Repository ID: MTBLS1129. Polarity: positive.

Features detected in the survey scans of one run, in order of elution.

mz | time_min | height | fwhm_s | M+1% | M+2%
500.313 | 2.49 | 1.8e4 | 2 | 48 | -
424.898 | 2.49 | 1.2e4 | 2 | 60 | -
296.572 | 2.49 | 7.0e3 | 2 | - | -
494.624 | 2.49 | 5.2e3 | 2 | 74 | -
402.725 | 2.49 | 5.2e3 | 2 | - | -
236.070 | 2.49 | 4.3e3 | 3 | - | -
372.191 | 2.49 | 4.2e3 | 3 | - | -
160.040 | 2.49 | 1.5e4 | 2 | - | -
431.103 | 2.49 | 1.4e4 | 2 | 18 | -
314.546 | 2.49 | 1.2e4 | 2 | 37 | -
384.771 | 2.49 | 1.1e4 | 2 | 47 | -
350.516 | 2.49 | 7.3e3 | 2 | - | -
350.703 | 2.50 | 1.0e4 | 2 | 59 | -
700.391 | 2.50 | 6.5e3 | 2 | 74 | -
174.021 | 2.50 | 6.3e3 | 2 | - | -
339.450 | 2.50 | 4.9e3 | 2 | - | -
591.276 | 2.50 | 4.5e3 | 2 | - | -
407.152 | 2.50 | 4.3e3 | 2 | 44 | -
265.153 | 2.50 | 1.1e4 | 3 | - | -
324.086 | 2.50 | 8.3e3 | 2 | - | -
268.660 | 2.50 | 8.2e3 | 2 | - | -
479.914 | 2.50 | 6.0e3 | 2 | - | -
712.371 | 2.50 | 4.9e3 | 2 | - | -
428.573 | 2.50 | 4.4e3 | 2 | - | -
438.914 | 2.51 | 1.2e4 | 2 | 56 | -
465.233 | 2.51 | 1.1e4 | 2 | - | -
247.144 | 2.51 | 2.7e4 | 2 | - | -
285.100 | 2.51 | 1.8e4 | 2 | - | -
210.051 | 2.51 | 8.8e3 | 2 | - | -
146.058 | 2.51 | 6.8e3 | 2 | - | -
198.940 | 2.52 | 2.1e4 | 1 | 17 | -
188.918 | 2.52 | 1.4e4 | 1 | - | -
273.955 | 2.52 | 1.3e4 | 10 | - | -
120.080 | 2.52 | 1.2e4 | 3 | - | -
231.908 | 2.52 | 1.0e4 | 13 | - | -
280.097 | 2.52 | 9.4e3 | 2 | - | -
101.949 | 2.52 | 6.9e3 | 25 | - | -
229.145 | 2.52 | 5.4e3 | 7 | - | -
216.951 | 2.52 | 5.3e3 | 2 | - | -
585.372 | 2.52 | 1.0e4 | 3 | 35 | -
364.189 | 2.52 | 6.3e3 | 2 | - | -
391.726 | 2.52 | 4.7e3 | 2 | 69 | -
255.944 | 2.53 | 1.3e4 | 18 | - | -
765.868 | 2.53 | 5.7e3 | 2 | - | -
511.253 | 2.53 | 1.5e4 | 2 | - | -
523.230 | 2.53 | 6.1e3 | 2 | 78 | -
400.129 | 2.53 | 5.7e3 | 2 | - | -
429.223 | 2.53 | 5.0e3 | 2 | - | -
511.587 | 2.53 | 4.8e3 | 1 | - | -
392.927 | 2.53 | 4.4e3 | 2 | - | -
236.073 | 2.53 | 4.3e3 | 5 | - | -
396.869 | 2.54 | 8.9e3 | 3 | 76 | -
295.128 | 2.54 | 7.0e3 | 2 | - | -
604.968 | 2.54 | 4.3e3 | 2 | 82 | -
453.728 | 2.55 | 1.3e4 | 2 | 57 | -
453.980 | 2.55 | 1.3e4 | 2 | - | -
130.158 | 2.55 | 8.1e3 | 3 | - | -
322.708 | 2.55 | 7.5e3 | 2 | 34 | -
424.172 | 2.55 | 6.8e3 | 2 | - | -
327.200 | 2.56 | 2.8e4 | 2 | 16 | -
344.227 | 2.56 | 1.8e4 | 2 | - | -
263.138 | 2.56 | 4.8e3 | 4 | - | -
431.216 | 2.56 | 4.8e3 | 2 | - | -
519.436 | 2.56 | 4.3e3 | 2 | - | -
365.157 | 2.56 | 4.2e3 | 2 | - | -
481.222 | 2.56 | 7.3e3 | 2 | 38 | -
273.955 | 2.56 | 6.2e3 | 3 | - | -
396.175 | 2.56 | 5.7e3 | 2 | - | -
653.323 | 2.57 | 2.0e4 | 2 | 29 | -
637.308 | 2.57 | 8.4e3 | 3 | 99 | -
421.992 | 2.57 | 7.3e3 | 2 | 49 | -
422.245 | 2.57 | 7.0e3 | 2 | - | -
231.095 | 2.57 | 5.1e3 | 2 | - | -
644.629 | 2.57 | 4.7e3 | 2 | 108 | -
346.139 | 2.57 | 8.3e3 | 2 | - | -
463.911 | 2.58 | 1.4e4 | 2 | 81 | -
372.219 | 2.58 | 8.8e3 | 4 | 44 | -
695.358 | 2.58 | 5.0e3 | 3 | 66 | -
388.604 | 2.58 | 1.2e4 | 2 | - | -
358.198 | 2.58 | 1.2e4 | 2 | - | -
472.289 | 2.58 | 1.2e4 | 3 | 53 | -
526.295 | 2.58 | 1.0e4 | 2 | - | -
526.044 | 2.58 | 9.9e3 | 2 | 73 | -
272.933 | 2.59 | 7.2e3 | 21 | - | -
377.551 | 2.59 | 6.0e3 | 2 | 63 | -
351.834 | 2.59 | 5.9e3 | 2 | 56 | -
527.244 | 2.59 | 4.8e3 | 1 | 62 | -
478.994 | 2.59 | 4.7e3 | 2 | - | -
246.170 | 2.59 | 2.1e4 | 2 | - | -
719.073 | 2.59 | 1.6e4 | 2 | - | -
719.217 | 2.59 | 1.3e4 | 2 | - | -
629.191 | 2.59 | 1.2e4 | 2 | - | -
629.323 | 2.59 | 1.1e4 | 2 | - | -
838.585 | 2.59 | 1.1e4 | 3 | 76 | -
460.238 | 2.59 | 9.6e3 | 2 | - | -
459.990 | 2.59 | 9.6e3 | 2 | - | -
838.908 | 2.59 | 8.2e3 | 3 | - | -
719.360 | 2.59 | 8.1e3 | 2 | - | -
516.768 | 2.59 | 5.6e3 | 1 | - | -
612.980 | 2.59 | 5.6e3 | 2 | 112 | -
719.502 | 2.59 | 5.0e3 | 2 | - | -
559.505 | 2.59 | 4.6e3 | 2 | - | -
461.270 | 2.59 | 4.4e3 | 3 | - | -
718.929 | 2.60 | 1.6e4 | 2 | - | -
545.289 | 2.60 | 1.2e4 | 2 | 37 | -
718.785 | 2.60 | 1.1e4 | 2 | - | -
295.163 | 2.60 | 1.1e4 | 2 | - | -
627.830 | 2.60 | 9.8e3 | 3 | 66 | -
629.440 | 2.60 | 9.5e3 | 2 | - | -
629.066 | 2.60 | 6.2e3 | 2 | 109 | -
292.125 | 2.60 | 6.0e3 | 2 | - | -
753.190 | 2.60 | 5.8e3 | 2 | - | -
564.820 | 2.60 | 5.5e3 | 1 | - | -
538.429 | 2.60 | 5.4e3 | 2 | - | -
538.285 | 2.60 | 5.3e3 | 4 | - | -
516.516 | 2.60 | 4.6e3 | 3 | 58 | -
661.059 | 2.60 | 3.1e4 | 2 | - | -
770.568 | 2.60 | 3.1e4 | 2 | 117 | -
771.069 | 2.60 | 2.6e4 | 2 | - | -
792.078 | 2.60 | 2.4e4 | 2 | - | -
578.302 | 2.60 | 2.3e4 | 2 | - | -
578.431 | 2.60 | 2.3e4 | 2 | - | -
678.928 | 2.60 | 2.2e4 | 2 | - | -
661.205 | 2.60 | 1.8e4 | 3 | - | -
679.350 | 2.60 | 1.8e4 | 3 | - | -
791.905 | 2.60 | 1.7e4 | 2 | 77 | -
578.557 | 2.60 | 1.6e4 | 2 | - | -
660.489 | 2.60 | 1.6e4 | 2 | 32 | -
578.182 | 2.60 | 1.6e4 | 2 | - | -
924.680 | 2.60 | 1.4e4 | 2 | - | -
924.880 | 2.60 | 1.3e4 | 2 | - | -
770.404 | 2.60 | 1.3e4 | 2 | 54 | -
994.111 | 2.60 | 1.2e4 | 3 | - | -
715.650 | 2.60 | 1.1e4 | 3 | - | -
621.818 | 2.60 | 9.9e3 | 3 | - | -
456.232 | 2.60 | 9.8e3 | 2 | 47 | -
924.478 | 2.60 | 9.8e3 | 2 | 26 | -
925.081 | 2.60 | 8.9e3 | 2 | - | -
627.995 | 2.60 | 8.8e3 | 2 | 58 | -
792.573 | 2.60 | 8.4e3 | 3 | - | -
777.059 | 2.60 | 8.0e3 | 2 | 49 | -
715.793 | 2.60 | 7.8e3 | 2 | - | -
838.411 | 2.60 | 7.7e3 | 3 | 143 | -
950.492 | 2.60 | 7.2e3 | 2 | - | -
695.077 | 2.60 | 7.1e3 | 2 | - | -
678.787 | 2.60 | 7.1e3 | 3 | - | -
594.563 | 2.60 | 6.7e3 | 2 | - | -
776.889 | 2.60 | 6.1e3 | 2 | 124 | -
333.177 | 2.60 | 5.8e3 | 2 | - | -
925.284 | 2.60 | 5.4e3 | 3 | - | -
924.276 | 2.60 | 5.1e3 | 2 | - | -
578.804 | 2.60 | 5.0e3 | 3 | - | -
950.085 | 2.60 | 4.9e3 | 2 | - | -
777.395 | 2.60 | 4.9e3 | 2 | - | -
666.192 | 2.60 | 4.7e3 | 1 | - | -
950.686 | 2.60 | 4.7e3 | 2 | - | -
753.396 | 2.60 | 4.7e3 | 2 | - | -
712.228 | 2.60 | 4.6e3 | 2 | - | -
715.936 | 2.60 | 4.6e3 | 2 | - | -
718.645 | 2.60 | 4.6e3 | 2 | 55 | -
932.464 | 2.60 | 4.2e3 | 2 | - | -
993.504 | 2.61 | 3.1e4 | 2 | 13 | -
621.196 | 2.61 | 3.0e4 | 2 | 62 | -
827.756 | 2.61 | 2.7e4 | 2 | 81 | -
993.709 | 2.61 | 2.7e4 | 2 | - | -
679.070 | 2.61 | 2.5e4 | 2 | - | -
993.300 | 2.61 | 2.2e4 | 2 | 27 | -
834.413 | 2.61 | 2.2e4 | 2 | - | -
679.211 | 2.61 | 2.1e4 | 3 | - | -
792.250 | 2.61 | 2.1e4 | 2 | - | -
993.905 | 2.61 | 1.8e4 | 2 | - | -
670.923 | 2.61 | 1.8e4 | 2 | - | -
834.245 | 2.61 | 1.7e4 | 2 | 119 | -
671.065 | 2.61 | 1.4e4 | 2 | - | -
715.356 | 2.61 | 1.3e4 | 2 | - | -
671.209 | 2.61 | 1.3e4 | 2 | - | -
670.774 | 2.61 | 1.2e4 | 2 | 33 | -
715.214 | 2.61 | 1.1e4 | 2 | - | -
594.310 | 2.61 | 1.1e4 | 2 | - | -
679.502 | 2.61 | 1.1e4 | 2 | - | -
661.345 | 2.61 | 1.0e4 | 3 | - | -
782.411 | 2.61 | 1.0e4 | 2 | 113 | -
594.438 | 2.61 | 9.4e3 | 2 | - | -
749.393 | 2.61 | 8.5e3 | 3 | - | -
671.348 | 2.61 | 8.3e3 | 3 | - | -
642.622 | 2.61 | 7.1e3 | 3 | - | -
587.185 | 2.61 | 7.0e3 | 2 | - | -
791.745 | 2.61 | 6.5e3 | 2 | - | -
691.358 | 2.61 | 6.4e3 | 2 | - | -
578.054 | 2.61 | 6.3e3 | 2 | - | -
835.085 | 2.61 | 6.3e3 | 2 | - | -
587.307 | 2.61 | 6.1e3 | 2 | - | -
642.336 | 2.61 | 6.0e3 | 3 | - | -
831.916 | 2.61 | 5.8e3 | 2 | - | -
840.744 | 2.61 | 5.7e3 | 2 | - | -
840.912 | 2.61 | 5.6e3 | 1 | - | -
749.224 | 2.61 | 5.4e3 | 2 | 83 | -
749.571 | 2.61 | 5.4e3 | 2 | - | -
619.319 | 2.61 | 5.3e3 | 3 | - | -
666.342 | 2.61 | 5.2e3 | 1 | - | -
